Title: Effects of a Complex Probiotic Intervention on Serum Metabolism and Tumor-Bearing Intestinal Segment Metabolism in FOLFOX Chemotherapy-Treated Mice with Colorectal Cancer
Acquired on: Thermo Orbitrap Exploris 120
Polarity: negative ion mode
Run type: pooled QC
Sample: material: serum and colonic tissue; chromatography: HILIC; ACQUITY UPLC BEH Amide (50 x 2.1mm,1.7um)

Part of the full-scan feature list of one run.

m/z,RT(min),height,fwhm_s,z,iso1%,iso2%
618.339,2.11,8.8e5,3,1,26,20
119.946,2.11,3.3e5,17,-,-,-
230.996,2.11,2.0e5,3,-,-,-
761.578,2.11,1.4e5,8,-,-,-
135.920,2.11,8.6e4,7,-,-,-
540.271,2.12,7.1e5,3,1,44,-
295.129,2.12,6.8e5,3,-,-,-
273.170,2.12,2.8e5,7,-,-,-
285.206,2.12,2.3e5,4,-,-,-
530.278,2.12,1.3e5,3,-,-,-
299.258,2.12,6.1e4,16,-,-,-
244.082,2.12,5.6e4,4,-,-,-
157.123,2.12,5.6e4,34,-,-,-
281.258,2.12,4.7e4,3,-,-,-
195.932,2.12,4.3e4,12,-,-,-
142.050,2.13,4.7e5,3,-,-,-
628.381,2.13,4.6e5,3,-,-,-
467.300,2.13,1.6e5,3,-,-,-
248.082,2.13,1.4e5,3,-,-,-
121.029,2.13,1.1e5,17,-,-,-
574.325,2.13,9.5e4,3,-,-,-
129.055,2.13,9.2e4,11,-,-,-
165.837,2.13,8.6e4,9,-,-,-
179.988,2.13,6.8e4,9,-,-,-
256.093,2.13,6.7e4,3,-,-,-
118.992,2.13,6.6e4,14,-,-,-
228.993,2.13,5.5e4,12,-,-,-
172.030,2.13,5.1e4,9,-,-,-
278.220,2.13,4.3e4,6,-,-,-
598.371,2.14,1.1e6,3,1,32,8
249.078,2.14,6.1e5,5,1,11,-
156.990,2.14,4.3e5,8,-,-,-
222.076,2.14,3.2e5,4,-,-,-
111.019,2.14,1.7e5,3,-,-,-
601.346,2.14,1.3e5,3,-,-,-
281.175,2.14,1.2e5,6,-,-,-
241.092,2.14,9.1e4,4,-,-,-
816.573,2.14,8.6e4,15,1,68,-
138.019,2.14,3.9e4,22,-,-,-
141.016,2.15,1.3e6,6,-,-,-
516.271,2.15,5.6e5,4,-,-,-
296.072,2.15,5.3e5,4,-,-,-
151.061,2.15,5.1e5,5,-,-,-
594.339,2.15,3.1e5,4,1,35,-
131.071,2.15,2.6e5,4,-,-,-
619.456,2.15,2.0e5,8,1,41,-
97.040,2.15,1.1e5,6,-,-,-
144.045,2.15,7.1e4,8,-,-,-
177.040,2.15,7.0e4,7,-,-,-
223.027,2.15,6.8e4,9,-,-,-
871.688,2.15,6.1e4,6,-,-,-
190.858,2.15,5.6e4,14,-,-,-
88.004,2.15,5.5e4,7,-,-,-
844.604,2.15,5.4e4,11,-,-,-
120.020,2.15,4.5e4,6,-,-,-
311.222,2.15,4.5e4,8,-,-,-
192.855,2.15,4.3e4,12,-,-,-
864.571,2.15,4.0e4,10,-,-,-
199.133,2.15,3.8e4,13,-,-,-
257.938,2.15,3.2e4,14,-,-,-
155.009,2.16,8.5e5,3,-,-,-
239.986,2.16,4.2e5,3,-,-,-
216.980,2.16,3.4e5,4,-,-,-
445.076,2.16,3.0e5,4,1,24,-
269.053,2.16,2.0e5,4,-,-,-
321.049,2.16,1.1e5,3,-,-,-
233.077,2.16,1.1e5,3,-,-,-
311.185,2.16,1.0e5,6,-,-,-
271.051,2.16,9.1e4,3,-,-,-
246.980,2.16,7.8e4,31,-,-,-
146.024,2.16,5.7e4,37,-,-,-
169.833,2.16,5.2e4,7,-,-,-
390.293,2.16,4.1e4,9,-,-,-
171.946,2.16,3.8e4,10,-,-,-
151.948,2.16,2.7e4,8,-,-,-
229.068,2.18,1.8e6,2,1,11,-
215.053,2.18,1.3e6,3,1,10,-
283.190,2.18,7.7e5,5,1,21,-
185.042,2.18,7.5e5,3,-,-,-
91.029,2.18,6.6e5,3,-,-,-
614.365,2.18,4.3e5,2,-,-,-
231.027,2.18,4.2e5,3,-,-,-
607.347,2.18,4.0e5,2,-,-,-
600.350,2.18,2.7e5,4,-,-,-
261.028,2.18,2.7e5,4,-,-,-
291.039,2.18,2.0e5,4,-,-,-
546.295,2.18,9.3e4,3,-,-,-
237.185,2.18,5.7e4,7,-,-,-
171.831,2.18,4.9e4,4,-,-,-
189.040,2.19,1.5e6,3,-,-,-
407.279,2.19,1.0e6,4,1,28,-
570.339,2.19,1.0e6,4,1,30,8
245.083,2.19,1.6e5,3,-,-,-
573.314,2.19,1.2e5,4,-,-,-
596.354,2.19,1.0e5,4,-,-,-
116.928,2.19,8.9e4,11,-,-,-
99.008,2.19,8.4e4,11,-,-,-
642.090,2.19,6.0e4,44,-,-,-
205.159,2.19,5.6e4,17,-,-,-
85.029,2.19,5.5e4,11,-,-,-
298.246,2.19,4.7e4,12,-,-,-
415.305,2.19,4.6e4,45,-,-,-
604.288,2.19,4.4e4,9,-,-,-
222.951,2.19,4.2e4,26,-,-,-
840.573,2.19,4.0e4,11,-,-,-
114.936,2.19,3.1e4,11,-,-,-
242.014,2.19,3.0e4,25,-,-,-
191.055,2.19,2.7e4,4,-,-,-
255.159,2.20,6.4e5,4,1,15,-
496.303,2.20,3.3e5,3,1,47,-
287.057,2.20,3.3e5,3,-,-,-
253.144,2.20,1.5e5,8,-,-,-
225.926,2.20,1.5e5,17,-,-,-
635.282,2.20,5.5e4,9,-,-,-
220.178,2.20,4.5e4,42,-,-,-
130.992,2.20,2.7e4,10,-,-,-
209.948,2.21,6.5e5,16,1,12,16
246.991,2.21,5.8e5,3,-,-,-
257.175,2.21,3.7e5,4,1,17,-
302.054,2.21,2.8e5,3,-,-,-
556.324,2.21,2.5e5,2,-,-,-
277.111,2.21,1.8e5,3,-,-,-
415.196,2.21,1.1e5,3,-,-,-
187.052,2.21,1.1e5,6,-,-,-
100.022,2.21,6.1e4,4,-,-,-
157.011,2.21,5.9e4,5,-,-,-
187.027,2.21,5.1e4,5,-,-,-
92.025,2.21,3.1e4,5,-,-,-
202.987,2.23,1.8e5,6,-,-,-
117.055,2.23,1.3e5,6,-,-,-
540.329,2.23,1.2e5,4,-,-,-
165.076,2.23,9.2e4,4,-,-,-
283.255,2.23,7.5e4,13,-,-,-
243.898,2.23,6.9e4,15,-,-,-
188.049,2.23,6.4e4,7,-,-,-
144.012,2.23,5.7e4,4,-,-,-
564.329,2.23,5.7e4,4,-,-,-
232.997,2.23,5.4e4,5,-,-,-
245.894,2.23,3.7e4,9,-,-,-
130.014,2.23,2.9e4,14,-,-,-
133.031,2.23,2.9e4,6,-,-,-
168.836,2.23,2.4e4,21,-,-,-
223.133,2.23,2.3e4,21,-,-,-
263.113,2.24,3.6e5,3,-,-,-
162.939,2.24,1.4e5,30,-,-,-
284.124,2.24,8.8e4,3,-,-,-
263.094,2.24,7.3e4,4,-,-,-
173.026,2.24,7.3e4,13,-,-,-
243.967,2.24,6.2e4,10,-,-,-
187.009,2.24,4.0e4,4,-,-,-
225.185,2.24,3.1e4,20,-,-,-
274.061,2.24,2.9e4,5,-,-,-
289.036,2.24,2.4e4,4,-,-,-
248.131,2.24,2.4e4,4,-,-,-
90.027,2.25,7.7e5,5,-,-,-
158.118,2.25,1.2e5,4,-,-,-
188.971,2.25,7.3e4,4,-,-,-
299.075,2.25,6.9e4,4,-,-,-
231.067,2.25,6.4e4,7,-,-,-
301.216,2.25,4.2e4,6,-,-,-
254.062,2.25,3.1e4,11,-,-,-
747.564,2.25,2.9e4,4,-,-,-
306.057,2.26,1.7e6,4,1,11,-
242.077,2.26,8.0e5,4,1,9,-
328.039,2.26,7.1e5,4,1,11,-
217.052,2.26,1.8e5,8,-,-,-
153.030,2.26,1.7e5,4,-,-,-
127.001,2.26,1.7e5,7,-,-,-
344.013,2.26,1.6e5,4,-,-,-
301.020,2.26,1.3e5,4,-,-,-
188.092,2.26,1.3e5,3,-,-,-
183.040,2.26,1.1e5,4,-,-,-
487.130,2.26,1.0e5,3,-,-,-
568.360,2.26,8.6e4,5,1,26,-
395.099,2.26,5.3e4,4,-,-,-
244.058,2.26,4.7e4,3,-,-,-
302.098,2.26,4.6e4,4,-,-,-
142.975,2.26,4.4e4,7,-,-,-
355.075,2.26,4.1e4,4,-,-,-
303.017,2.26,4.0e4,3,-,-,-
610.335,2.26,3.8e4,5,-,-,-
401.971,2.26,3.6e4,4,-,-,-
371.048,2.26,3.6e4,4,-,-,-
350.064,2.26,3.3e4,3,-,-,-
207.050,2.26,3.3e4,10,-,-,-
115.076,2.26,3.3e4,8,-,-,-
440.177,2.26,2.6e4,7,-,-,-
285.170,2.26,2.6e4,3,-,-,-
269.066,2.27,4.0e5,3,-,-,-
316.994,2.27,5.0e4,3,-,-,-
265.043,2.27,4.8e4,3,-,-,-
325.064,2.27,3.4e4,3,-,-,-
98.061,2.27,2.3e4,4,-,-,-
393.263,2.29,8.7e4,4,-,-,-
249.185,2.29,6.6e4,4,-,-,-
346.140,2.29,4.4e4,4,-,-,-
697.355,2.29,4.1e4,3,-,-,-
182.988,2.29,3.9e4,37,-,-,-
556.360,2.30,1.2e5,3,-,-,-
217.877,2.30,2.5e4,19,-,-,-
